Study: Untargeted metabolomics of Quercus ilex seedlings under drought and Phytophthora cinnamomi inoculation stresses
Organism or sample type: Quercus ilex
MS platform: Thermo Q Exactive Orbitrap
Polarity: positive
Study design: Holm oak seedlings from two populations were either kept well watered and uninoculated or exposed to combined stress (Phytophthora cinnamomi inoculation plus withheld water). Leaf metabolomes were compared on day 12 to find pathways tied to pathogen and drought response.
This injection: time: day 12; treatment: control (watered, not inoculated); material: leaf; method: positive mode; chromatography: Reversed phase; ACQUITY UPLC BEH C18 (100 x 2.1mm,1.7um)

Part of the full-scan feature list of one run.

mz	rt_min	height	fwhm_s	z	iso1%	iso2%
307.115	5.18	1.3e6	6	-	-	-
387.128	5.18	1.3e6	3	-	-	-
382.185	5.18	1.0e6	4	-	-	-
197.081	5.19	6.8e6	4	1	11	-
404.154	5.19	6.0e6	3	1	19	-
109.065	5.19	5.0e6	4	-	-	-
179.070	5.19	4.9e6	4	1	10	-
369.117	5.19	4.8e6	3	1	20	-
105.033	5.19	4.8e6	3	-	-	-
365.134	5.19	3.9e6	3	-	-	-
383.131	5.19	2.9e6	4	-	-	-
387.141	5.19	2.9e6	6	1	20	-
163.075	5.20	7.9e6	6	1	10	-
131.049	5.20	3.8e6	6	1	11	-
377.159	5.20	1.6e6	3	-	-	-
128.107	5.20	1.5e6	5	-	-	-
172.978	5.20	1.1e6	32	-	-	-
495.206	5.20	1.0e6	5	-	-	-
529.188	5.22	4.3e6	3	1	25	-
273.075	5.22	4.3e6	4	-	-	-
185.117	5.22	3.8e6	7	1	10	-
227.125	5.22	3.4e6	4	-	-	-
517.188	5.22	2.1e6	5	1	27	42
203.127	5.22	1.9e6	3	-	-	-
507.206	5.22	1.6e6	3	-	-	-
187.133	5.22	1.5e6	4	-	-	-
248.185	5.22	1.3e6	3	-	-	-
524.233	5.22	1.0e6	3	-	-	-
242.175	5.23	8.0e6	4	-	-	-
315.071	5.23	7.4e6	4	1	14	-
531.147	5.23	4.0e6	3	-	-	-
153.018	5.23	2.6e6	4	-	-	-
307.128	5.23	2.5e6	3	-	-	-
526.191	5.23	2.3e6	3	-	-	-
607.235	5.23	1.9e6	3	-	-	-
469.181	5.23	1.2e6	3	-	-	-
457.204	5.23	1.2e6	3	-	-	-
209.153	5.24	6.5e6	7	-	-	-
411.198	5.24	6.1e6	4	1	19	-
389.216	5.24	5.0e6	4	1	21	-
